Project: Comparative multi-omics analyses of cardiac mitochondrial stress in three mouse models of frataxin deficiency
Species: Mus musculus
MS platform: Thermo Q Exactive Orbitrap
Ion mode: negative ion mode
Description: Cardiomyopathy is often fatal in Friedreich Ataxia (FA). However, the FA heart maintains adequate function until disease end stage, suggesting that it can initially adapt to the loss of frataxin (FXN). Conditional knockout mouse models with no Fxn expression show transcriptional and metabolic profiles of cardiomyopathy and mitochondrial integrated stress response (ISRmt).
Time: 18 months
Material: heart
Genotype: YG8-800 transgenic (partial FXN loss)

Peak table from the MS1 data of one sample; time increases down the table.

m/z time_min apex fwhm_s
154.975 18.19 5.8e4 30
89.996 18.23 8.1e4 25
181.009 18.26 1.4e5 33
156.921 18.26 2.5e4 25
73.017 18.30 6.3e4 19
132.982 18.30 2.5e4 21
138.910 18.30 2.3e4 22
76.988 18.33 2.2e4 19
196.895 18.35 2.4e4 27
201.906 18.37 7.0e4 18
161.914 18.37 4.6e4 16
186.958 18.37 2.9e4 16
242.985 18.39 2.8e4 21
393.093 18.39 2.8e4 25
397.086 18.39 2.1e4 19
429.050 18.42 2.7e4 27
216.928 18.46 3.9e4 23
301.906 18.48 2.2e4 16
78.959 18.51 3.6e4 29
159.965 18.51 3.4e4 18
283.264 18.53 4.6e4 16
194.946 18.53 3.5e4 23
166.054 18.53 3.5e4 22
173.009 18.53 3.4e4 27
188.939 18.53 3.0e4 23
142.998 18.53 2.7e4 23
147.946 18.53 2.5e4 7
158.127 18.53 2.3e4 26
135.945 18.53 2.2e4 14
181.947 18.55 1.8e5 19
137.004 18.55 1.4e5 19
255.233 18.55 1.2e5 22
143.991 18.55 1.1e5 19
101.981 18.55 1.0e5 22
250.948 18.55 9.4e4 14
270.102 18.55 9.4e4 27
191.020 18.55 8.2e4 18
100.986 18.55 7.1e4 31
263.035 18.55 6.7e4 15
172.970 18.55 6.2e4 15
328.925 18.55 5.8e4 15
204.970 18.55 5.5e4 16
119.947 18.55 5.4e4 19
214.981 18.55 5.2e4 15
199.170 18.55 5.1e4 37
256.991 18.55 5.0e4 14
176.984 18.55 4.1e4 22
200.955 18.55 3.9e4 22
426.022 18.55 3.8e4 15
174.947 18.55 3.8e4 27
207.945 18.55 3.0e4 16
263.950 18.55 2.9e4 18
118.951 18.55 2.4e4 23
94.993 18.55 2.4e4 12
285.932 18.55 2.3e4 16
169.098 18.55 2.3e4 19
164.978 18.55 2.2e4 21
121.944 18.55 2.2e4 10
231.978 18.55 2.1e4 19
182.988 18.58 4.6e4 22
183.984 18.58 4.1e4 18
395.089 18.58 3.7e4 23
249.956 18.58 2.9e4 18
124.004 18.62 9.2e4 25
145.014 18.64 3.5e4 16
94.013 18.66 3.4e4 8
130.931 18.69 4.8e4 6
98.028 18.69 4.7e4 11
113.996 18.69 4.3e4 10
232.975 18.71 2.1e5 6
249.978 18.71 1.4e5 11
291.989 18.71 6.2e4 6
119.010 18.71 4.5e4 9
229.046 18.71 3.6e4 8
149.009 18.73 2.3e5 20
118.999 18.73 1.4e5 30
118.023 18.73 1.1e5 26
188.020 18.73 5.1e4 5
116.983 18.75 1.0e5 24
130.999 18.79 5.9e4 19
172.025 18.81 1.8e5 26
146.009 18.81 1.1e5 21
100.988 18.81 8.4e4 24
242.042 18.81 8.3e4 28
188.031 18.81 8.3e4 15
77.014 18.81 6.5e4 18
197.032 18.81 6.4e4 15
89.014 18.81 6.3e4 20
160.015 18.81 5.5e4 19
126.965 18.81 5.1e4 14
231.037 18.81 4.9e4 20
205.046 18.81 4.8e4 20
92.014 18.81 4.0e4 9
74.020 18.81 4.0e4 13
231.978 18.81 3.9e4 10
106.017 18.83 2.3e5 20
245.053 18.83 6.8e4 14
158.020 18.83 6.3e4 20
204.026 18.83 5.7e4 20
227.042 18.83 5.7e4 18
